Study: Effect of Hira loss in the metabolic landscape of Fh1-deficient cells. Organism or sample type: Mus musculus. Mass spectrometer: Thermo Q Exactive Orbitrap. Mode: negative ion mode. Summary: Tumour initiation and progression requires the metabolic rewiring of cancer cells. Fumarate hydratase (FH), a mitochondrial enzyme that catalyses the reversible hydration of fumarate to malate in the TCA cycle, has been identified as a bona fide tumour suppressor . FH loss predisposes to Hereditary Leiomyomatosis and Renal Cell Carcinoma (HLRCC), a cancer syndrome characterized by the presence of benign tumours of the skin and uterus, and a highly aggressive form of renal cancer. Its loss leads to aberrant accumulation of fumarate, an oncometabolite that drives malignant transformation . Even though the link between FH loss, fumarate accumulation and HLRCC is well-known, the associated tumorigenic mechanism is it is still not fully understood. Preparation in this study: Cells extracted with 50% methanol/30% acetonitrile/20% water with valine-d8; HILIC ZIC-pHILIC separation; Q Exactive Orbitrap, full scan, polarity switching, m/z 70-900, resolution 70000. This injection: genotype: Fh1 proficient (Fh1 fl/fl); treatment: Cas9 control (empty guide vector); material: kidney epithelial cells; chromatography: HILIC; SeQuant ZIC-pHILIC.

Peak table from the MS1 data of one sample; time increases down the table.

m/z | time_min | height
128.045 | 3.94 | 3.0e5
131.085 | 3.94 | 2.8e5
701.237 | 3.94 | 1.5e5
125.900 | 3.94 | 1.4e5
88.040 | 3.94 | 1.3e5
128.020 | 3.96 | 3.7e5
128.026 | 3.96 | 3.4e5
128.046 | 3.96 | 2.4e5
163.062 | 3.96 | 2.3e5
117.056 | 3.96 | 1.2e5
295.034 | 3.96 | 1.2e5
185.093 | 3.96 | 1.2e5
177.060 | 3.98 | 1.5e5
317.140 | 3.98 | 1.1e5
129.033 | 4.00 | 1.1e6
490.149 | 4.00 | 3.8e5
80.965 | 4.00 | 3.3e5
641.173 | 4.00 | 1.7e5
430.085 | 4.00 | 1.6e5
344.151 | 4.00 | 1.3e5
150.017 | 4.02 | 6.6e5
550.213 | 4.02 | 2.7e5
379.979 | 4.02 | 2.7e5
82.030 | 4.02 | 2.0e5
419.012 | 4.02 | 1.3e5
167.054 | 4.02 | 1.1e5
327.997 | 4.02 | 1.1e5
227.961 | 4.04 | 5.6e5
240.088 | 4.04 | 2.9e5
299.008 | 4.04 | 1.4e5
221.150 | 4.04 | 1.1e5
128.032 | 4.06 | 1.1e6
303.001 | 4.06 | 3.4e5
78.919 | 4.06 | 2.5e5
303.998 | 4.06 | 2.5e5
297.010 | 4.06 | 1.6e5
126.905 | 4.07 | 8.7e5
73.029 | 4.07 | 4.6e5
510.247 | 4.07 | 2.0e5
314.728 | 4.07 | 1.8e5
215.838 | 4.07 | 1.5e5
271.083 | 4.07 | 8.8e4
284.268 | 4.07 | 8.4e4
128.053 | 4.09 | 2.5e5
130.042 | 4.09 | 2.4e5
96.978 | 4.09 | 1.3e5
140.987 | 4.11 | 3.1e5
189.088 | 4.11 | 2.9e5
255.088 | 4.11 | 1.0e5
102.038 | 4.11 | 8.9e4
198.077 | 4.11 | 8.5e4
128.022 | 4.11 | 8.5e4
131.010 | 4.13 | 1.1e5
165.077 | 4.17 | 1.9e5
317.080 | 4.17 | 1.8e5
294.120 | 4.17 | 1.1e5
145.014 | 4.17 | 1.1e5
253.051 | 4.19 | 4.3e5
121.041 | 4.19 | 9.4e4
219.165 | 4.19 | 8.5e4
93.035 | 4.23 | 1.2e6
86.025 | 4.23 | 1.5e5
125.901 | 4.23 | 1.4e5
166.062 | 4.23 | 9.1e4
116.072 | 4.25 | 6.6e5
344.151 | 4.25 | 1.1e5
126.020 | 4.27 | 4.7e5
95.980 | 4.27 | 1.7e5
130.049 | 4.27 | 1.5e5
167.054 | 4.27 | 1.1e5
130.083 | 4.29 | 4.7e5
195.045 | 4.29 | 2.7e5
146.040 | 4.29 | 1.7e5
170.102 | 4.29 | 1.7e5
325.157 | 4.29 | 1.6e5
317.140 | 4.29 | 1.4e5
140.919 | 4.29 | 8.5e4
142.917 | 4.29 | 8.5e4
381.204 | 4.31 | 7.3e5
130.082 | 4.31 | 5.8e5
269.104 | 4.31 | 3.8e5
178.072 | 4.31 | 3.5e5
328.156 | 4.31 | 3.2e5
206.047 | 4.31 | 2.9e5
220.793 | 4.31 | 1.6e5
307.167 | 4.31 | 1.5e5
130.095 | 4.31 | 1.5e5
210.077 | 4.31 | 1.5e5
341.176 | 4.31 | 1.3e5
130.126 | 4.31 | 1.3e5
314.141 | 4.31 | 1.1e5
231.088 | 4.31 | 1.1e5
139.052 | 4.31 | 1.0e5
79.956 | 4.31 | 1.0e5
260.130 | 4.31 | 8.5e4
74.025 | 4.32 | 7.5e5
144.030 | 4.32 | 7.3e5
130.092 | 4.32 | 4.2e5
304.053 | 4.32 | 4.1e5
80.965 | 4.32 | 3.3e5
132.092 | 4.32 | 3.2e5
342.135 | 4.32 | 2.9e5
130.094 | 4.32 | 2.3e5
141.075 | 4.32 | 1.3e5
185.057 | 4.32 | 9.8e4
130.127 | 4.32 | 9.7e4
130.093 | 4.34 | 5.6e5
131.085 | 4.34 | 3.2e5
147.043 | 4.34 | 2.0e5
250.037 | 4.34 | 1.6e5
130.079 | 4.34 | 1.0e5
252.136 | 4.34 | 8.7e4
98.025 | 4.36 | 3.7e5
104.035 | 4.36 | 3.4e5
386.183 | 4.36 | 2.7e5
146.052 | 4.36 | 2.4e5
146.040 | 4.36 | 2.2e5
146.041 | 4.36 | 2.1e5
293.099 | 4.36 | 1.6e5
70.030 | 4.36 | 9.4e4
327.109 | 4.36 | 8.9e4
166.041 | 4.36 | 8.4e4
71.014 | 4.38 | 2.2e5
357.135 | 4.38 | 1.3e5
320.012 | 4.40 | 1.2e6
148.050 | 4.40 | 3.0e5
84.045 | 4.40 | 1.2e5
261.114 | 4.40 | 9.3e4
127.052 | 4.40 | 8.9e4
317.996 | 4.40 | 8.3e4
397.989 | 4.44 | 1.8e5
283.069 | 4.44 | 1.3e5
123.971 | 4.44 | 9.1e4
87.045 | 4.46 | 1.1e6
137.025 | 4.48 | 1.7e5
222.765 | 4.48 | 1.0e5
317.080 | 4.48 | 9.6e4
136.992 | 4.50 | 7.2e5
267.074 | 4.50 | 1.5e5
176.003 | 4.50 | 1.5e5
155.002 | 4.50 | 1.2e5
215.093 | 4.52 | 1.4e5
122.976 | 4.52 | 1.0e5
175.062 | 4.52 | 8.6e4
282.253 | 4.52 | 8.5e4
399.987 | 4.54 | 2.6e5
225.077 | 4.54 | 2.2e5
148.050 | 4.54 | 2.2e5
208.935 | 4.54 | 1.5e5
132.868 | 4.54 | 1.2e5
297.096 | 4.54 | 1.1e5
224.763 | 4.54 | 9.2e4
219.187 | 4.54 | 8.7e4
136.992 | 4.56 | 6.7e5
265.149 | 4.56 | 5.1e5
323.009 | 4.56 | 4.8e5
324.006 | 4.56 | 4.2e5
359.133 | 4.56 | 3.6e5
178.816 | 4.56 | 2.1e5
219.099 | 4.56 | 2.0e5
149.043 | 4.56 | 1.8e5
461.161 | 4.56 | 1.8e5
176.818 | 4.56 | 1.6e5
141.003 | 4.56 | 1.5e5
192.034 | 4.56 | 1.4e5
244.095 | 4.56 | 1.4e5
188.037 | 4.56 | 1.2e5
298.957 | 4.56 | 1.2e5
530.255 | 4.56 | 1.1e5
180.813 | 4.56 | 1.0e5
79.956 | 4.56 | 1.0e5
255.088 | 4.56 | 8.7e4
319.077 | 4.58 | 5.5e5
173.057 | 4.58 | 3.8e5
100.041 | 4.58 | 2.2e5
173.082 | 4.58 | 1.1e5
244.032 | 4.58 | 9.7e4
219.165 | 4.58 | 9.0e4
337.088 | 4.60 | 1.4e5
78.919 | 4.61 | 2.4e5
148.038 | 4.61 | 1.7e5
194.906 | 4.63 | 4.1e5
444.200 | 4.63 | 4.0e5
80.917 | 4.63 | 3.0e5
266.064 | 4.63 | 2.4e5
225.025 | 4.63 | 1.2e5
140.011 | 4.63 | 1.2e5
167.054 | 4.63 | 9.7e4
95.025 | 4.63 | 8.9e4
282.994 | 4.65 | 1.3e5
166.047 | 4.65 | 8.5e4
121.051 | 4.67 | 7.4e5
164.036 | 4.67 | 1.9e5
367.119 | 4.67 | 1.9e5
284.992 | 4.67 | 1.3e5
303.002 | 4.71 | 8.4e4
138.020 | 4.73 | 8.9e5
411.091 | 4.73 | 1.4e5
412.075 | 4.73 | 1.0e5
219.187 | 4.73 | 8.4e4
